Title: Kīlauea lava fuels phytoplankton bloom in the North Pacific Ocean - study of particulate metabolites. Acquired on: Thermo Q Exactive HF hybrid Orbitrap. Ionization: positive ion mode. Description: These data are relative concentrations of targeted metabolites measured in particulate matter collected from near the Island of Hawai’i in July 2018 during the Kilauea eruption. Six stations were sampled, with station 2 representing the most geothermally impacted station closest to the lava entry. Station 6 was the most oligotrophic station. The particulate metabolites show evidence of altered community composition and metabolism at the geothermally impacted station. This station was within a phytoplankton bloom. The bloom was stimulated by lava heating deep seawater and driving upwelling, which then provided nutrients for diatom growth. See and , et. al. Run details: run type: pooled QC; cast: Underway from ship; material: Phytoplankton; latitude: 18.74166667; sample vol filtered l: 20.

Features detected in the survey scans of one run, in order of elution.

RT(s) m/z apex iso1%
256 123.046 5.2e4 -
256 99.014 4.4e4 -
256 153.055 3.3e4 -
258 157.086 3.4e4 -
258 120.024 4.7e5 -
259 123.046 5.3e4 -
259 188.563 2.3e5 -
260 102.027 3.8e4 -
260 214.064 3.5e4 -
260 189.065 3.2e4 -
260 119.086 3.2e4 -
261 120.024 5.1e5 -
261 216.096 1.3e5 -
261 111.522 5.1e4 -
261 213.284 3.7e4 -
261 149.023 3.2e5 -
261 157.086 4.0e4 -
261 111.538 3.2e4 -
262 216.095 1.2e5 -
262 214.115 3.5e4 -
262 222.628 5.3e4 -
263 120.024 4.7e5 -
263 188.563 2.1e5 -
263 111.522 5.3e4 -
264 99.014 5.7e4 -
264 172.996 5.5e4 -
265 274.090 4.7e4 -
265 213.284 3.3e4 -
265 214.900 3.3e4 -
265 111.021 5.7e5 -
265 496.222 4.6e4 -
265 222.630 4.0e4 -
266 120.024 4.6e5 -
266 121.966 3.6e5 -
267 120.024 4.5e5 -
267 103.956 2.4e5 -
267 123.046 6.4e4 -
267 214.064 3.6e4 -
267 188.563 2.2e5 -
267 123.965 1.7e5 -
268 111.541 2.5e5 -
268 119.086 3.8e4 -
268 135.992 3.4e4 -
268 156.991 2.4e5 -
268 102.027 4.5e4 -
268 149.023 3.2e5 -
269 144.994 3.5e4 -
269 90.507 3.2e4 -
270 520.333 2.2e5 26
270 123.046 5.2e4 -
270 214.064 3.2e4 -
271 111.021 5.8e5 -
272 111.538 4.6e4 -
272 123.046 4.5e4 -
273 157.086 3.4e4 -
273 149.023 2.9e5 -
273 188.563 1.9e5 -
274 156.991 2.3e5 -
274 111.522 5.6e4 -
274 534.312 3.8e4 -
275 173.960 3.1e4 -
275 157.086 3.3e4 -
275 112.520 3.2e4 -
276 111.021 5.8e5 -
276 123.046 6.5e4 -
276 381.137 4.7e4 -
276 222.630 4.6e4 -
277 168.961 6.7e4 -
277 479.250 5.3e4 -
277 174.995 1.5e5 -
278 156.991 2.4e5 -
278 330.204 5.7e4 -
278 188.563 1.6e5 -
278 111.021 6.3e5 -
278 120.024 3.8e5 -
279 111.522 5.3e4 -
279 99.014 4.4e4 -
279 149.023 2.7e5 -
279 157.086 3.8e4 -
279 170.980 3.4e4 -
280 149.023 2.7e5 -
281 144.971 3.6e4 -
282 156.991 2.4e5 -
282 123.046 8.0e4 -
282 120.024 3.8e5 -
282 99.014 3.6e4 -
283 188.563 1.7e5 -
283 111.021 5.4e5 -
284 109.023 2.6e5 -
284 111.522 5.5e4 -
284 197.117 4.6e4 -
285 111.021 5.4e5 -
285 144.968 4.0e4 -
285 233.872 3.8e4 -
285 99.014 3.2e4 -
285 102.027 5.8e4 -
285 183.988 5.4e4 -
286 326.840 3.8e4 -
286 123.046 8.1e4 -
287 564.359 1.2e5 28
287 188.563 3.1e5 -
287 180.544 4.4e4 -
288 112.018 2.6e5 -
288 111.541 3.0e5 -
288 274.090 8.6e4 33
288 166.080 7.1e4 -
288 228.232 4.9e4 -
288 298.042 3.2e4 -
288 111.021 6.3e5 -
288 137.988 4.4e5 -
288 130.008 4.1e5 -
288 149.023 3.4e5 -
288 188.563 3.0e5 -
288 227.983 2.0e5 -
288 123.046 8.8e4 -
288 209.077 7.6e4 -
288 190.058 6.7e4 -
288 317.091 6.4e4 -
288 222.628 5.8e4 -
288 214.115 4.2e4 -
288 391.030 3.5e4 -
288 199.054 3.2e4 -
288 130.522 3.1e4 -
289 183.988 5.3e4 -
289 111.522 6.4e4 -
289 190.541 3.6e4 -
289 283.006 3.2e4 -
289 188.563 3.1e5 -
289 216.096 1.3e5 -
289 157.086 3.7e4 -
289 262.050 3.3e4 -
290 103.956 3.0e5 -
290 160.030 1.2e5 -
290 214.064 3.8e4 -
290 94.546 6.9e4 -
290 144.971 5.0e4 -
291 131.974 2.5e5 -
291 171.101 3.2e4 -
291 111.522 4.2e4 -
292 111.021 5.6e5 -
292 144.994 3.9e4 -
292 120.024 4.2e5 -
292 141.983 6.0e4 -
292 123.046 8.3e4 -
292 111.522 5.4e4 -
292 99.014 4.9e4 -
292 295.178 3.4e4 -
293 188.563 2.9e5 -
294 162.998 3.3e4 -
294 120.024 3.5e5 -
294 216.096 1.1e5 -
294 324.843 3.2e4 -
295 188.563 2.5e5 -
295 120.024 3.5e5 -
295 134.090 2.5e5 -
295 144.995 5.1e4 -
295 130.522 3.2e4 -
296 111.541 2.9e5 -
296 123.046 9.5e4 -
296 111.021 5.9e5 -
296 183.111 7.7e4 -
296 111.538 5.3e4 -
296 212.164 5.2e4 -
296 183.989 5.8e4 -
297 98.985 5.1e4 -
297 358.043 5.6e4 -
297 266.061 4.8e4 -
297 292.092 4.7e4 -
297 195.088 4.6e4 -
297 306.081 4.5e5 12
297 265.054 3.1e5 8
297 156.991 2.5e5 -
297 160.060 1.7e5 20
297 151.556 1.0e5 -
297 122.089 1.0e5 -
297 317.074 9.1e4 -
297 277.056 7.4e4 -
297 237.083 6.7e4 -
297 390.033 6.1e4 -
297 226.160 5.4e4 -
297 333.119 5.3e4 -
297 298.049 4.8e4 -
297 175.117 4.4e4 -
297 283.065 4.0e4 -
297 380.005 4.0e4 -
297 318.034 3.8e4 -
297 328.063 3.6e4 -
297 203.084 3.6e4 -
297 399.144 3.5e4 -
297 305.107 3.3e4 -
298 301.102 1.8e5 -
298 172.069 1.1e5 -
298 342.129 9.3e4 -
298 440.170 6.5e4 -
298 198.129 6.0e4 -
298 307.084 4.3e4 -
298 380.025 4.1e4 -
298 483.096 3.6e4 -
298 305.075 3.4e4 -
298 130.541 3.2e4 -
298 310.103 3.2e4 -
298 296.052 1.5e5 -
298 218.157 7.7e4 -
298 132.078 6.8e4 -
298 99.014 4.3e4 -
298 300.096 4.1e4 -
298 137.112 3.9e4 -
298 282.091 3.3e4 -
298 151.091 1.8e5 14
298 171.065 6.9e4 -
298 150.552 6.8e4 -
298 163.579 4.4e4 -
298 179.089 4.4e4 -
299 141.983 6.1e4 -
299 173.960 3.6e4 -
299 213.284 3.8e4 -
299 214.900 3.6e4 -
300 222.629 6.7e4 -
300 157.086 3.3e4 -
300 123.046 8.6e4 -
300 111.021 6.0e5 -
300 608.386 7.2e4 -
300 313.155 1.2e5 21
301 172.996 4.1e4 -
301 120.024 3.0e5 -
301 111.522 5.5e4 -
301 149.023 2.7e5 -
301 123.046 1.1e5 -
301 141.983 5.5e4 -
302 144.043 9.8e4 -
302 180.544 3.4e4 -
303 111.021 6.0e5 -
303 156.991 2.5e5 -
303 102.041 7.3e4 -
303 368.160 7.2e4 -
303 144.993 5.0e4 -
303 188.563 2.5e5 -
303 534.309 6.7e4 49
303 231.971 3.2e4 -
304 120.024 3.0e5 -
305 123.046 8.2e4 -
305 132.035 3.1e4 -
306 156.991 2.3e5 -
306 188.563 2.2e5 -
306 99.014 4.3e4 -
306 144.971 4.0e4 -
306 119.086 3.3e4 -
307 141.983 5.3e4 -
308 156.991 2.6e5 -
308 245.138 6.8e4 -
308 111.021 5.4e5 -
308 123.046 9.1e4 -
308 188.563 2.2e5 -
309 140.068 3.2e4 -
309 102.128 3.0e5 -
309 120.024 2.7e5 -
309 195.081 1.2e5 -
309 309.112 3.7e4 -
310 268.086 3.8e4 -
310 171.102 3.5e4 -
310 111.021 5.7e5 -
310 190.979 4.5e4 -
311 99.014 3.9e4 -
311 318.181 4.7e4 -
311 157.086 3.5e4 -
311 120.024 3.0e5 -
311 214.069 4.5e4 -
311 144.971 3.6e4 -
312 149.023 2.6e5 -
312 102.028 6.4e4 -
312 167.982 4.6e4 -
313 652.412 4.0e4 -
313 327.010 3.3e4 -
313 123.046 1.0e5 -
313 113.108 6.2e4 -
313 188.563 1.7e5 15
314 141.983 6.3e4 -
314 111.021 5.9e5 -
314 188.563 1.8e5 14
315 99.014 3.6e4 -
316 156.991 2.4e5 -
317 123.046 9.4e4 -
318 156.991 2.5e5 -
318 184.133 5.2e4 -
319 156.991 2.4e5 -
319 123.046 1.2e5 -
319 151.091 4.3e4 -
319 197.020 3.2e4 -
320 111.522 5.9e4 -
320 267.918 4.6e4 -
320 102.043 3.4e4 -
320 188.563 2.6e5 -
320 150.085 1.9e5 -
321 149.060 1.3e5 -
321 211.096 5.2e4 -
321 180.073 1.4e5 20
321 233.078 6.7e4 -
321 105.034 3.6e4 -
321 132.035 3.4e4 -
321 190.541 3.2e4 -
321 111.021 5.7e5 -
321 278.027 4.8e5 10
321 196.048 4.3e5 18
321 339.069 3.1e5 15
321 319.054 2.6e5 15
321 176.554 1.5e5 -
321 274.090 1.5e5 27
321 167.548 1.4e5 18
321 293.999 1.1e5 -
321 159.030 1.0e5 -
321 236.071 7.6e4 -
321 317.091 7.5e4 -
321 186.185 6.9e4 -
321 142.004 6.7e4 -
321 187.126 6.4e4 -
321 235.169 6.1e4 -
321 198.185 4.9e4 -
321 372.063 4.9e4 -
321 185.115 4.3e4 -
321 140.143 4.0e4 -
321 329.040 3.9e4 -
321 345.086 3.6e4 -
321 182.027 3.2e4 -
322 149.023 4.1e5 -
322 156.991 2.8e5 -
322 215.089 2.2e5 -
322 217.089 1.8e5 -
322 279.159 1.7e5 18
322 199.181 1.6e5 -
322 189.060 1.5e5 -
322 216.096 1.5e5 -
322 391.284 1.3e5 29
322 215.087 1.3e5 -
322 163.133 1.1e5 -
322 216.094 1.1e5 -
322 209.077 9.4e4 -
322 380.095 9.1e4 -
322 228.232 8.4e4 -
322 190.058 7.8e4 -
322 160.023 7.3e4 -
322 199.054 4.3e4 -
322 432.057 4.2e4 -
322 262.050 3.9e4 -
322 315.095 3.9e4 -
322 125.071 3.3e4 -
322 144.138 7.0e4 -
322 213.284 4.7e4 -
322 214.900 4.0e4 -
322 222.629 6.4e4 -
322 290.075 3.3e4 -
323 296.971 9.2e4 -
323 123.046 1.2e5 -
323 141.983 7.2e4 -
324 317.150 4.5e4 -
324 190.983 3.6e4 -
324 111.522 7.0e4 -
324 142.996 4.5e4 -
324 111.021 5.7e5 -
324 183.988 5.2e4 -
324 463.229 4.2e4 -
325 99.014 3.6e4 -
325 151.091 8.0e4 -
326 318.181 4.2e4 -
326 102.027 6.1e4 -
327 113.036 1.1e5 -
327 94.547 5.5e4 -
327 541.316 3.3e4 -
327 108.023 3.1e4 -
327 111.021 5.9e5 -
327 222.629 6.0e4 -
328 157.086 3.4e4 -
328 114.559 3.3e4 -
328 102.028 7.1e4 -
328 117.028 3.7e4 -
328 120.024 2.7e5 -
329 123.046 1.1e5 -
329 107.086 3.3e4 -
329 134.097 3.3e4 -
329 102.041 8.4e4 -
329 99.014 5.1e4 -
329 144.994 3.8e4 -
330 214.115 4.5e4 -
330 90.507 3.4e4 -
330 141.983 6.5e4 -
332 123.046 1.2e5 -
332 288.939 5.8e4 -
332 156.991 2.6e5 -
332 213.284 3.9e4 -
332 214.900 3.6e4 -
333 249.185 3.4e4 -
333 169.009 6.3e4 -
333 222.630 5.6e4 -
333 172.996 3.7e4 -
333 123.046 1.1e5 -
334 99.014 3.7e4 -
334 193.127 8.3e4 -
334 348.933 3.8e4 -
334 147.100 3.4e4 -
334 148.106 7.1e4 -
335 111.021 5.6e5 -
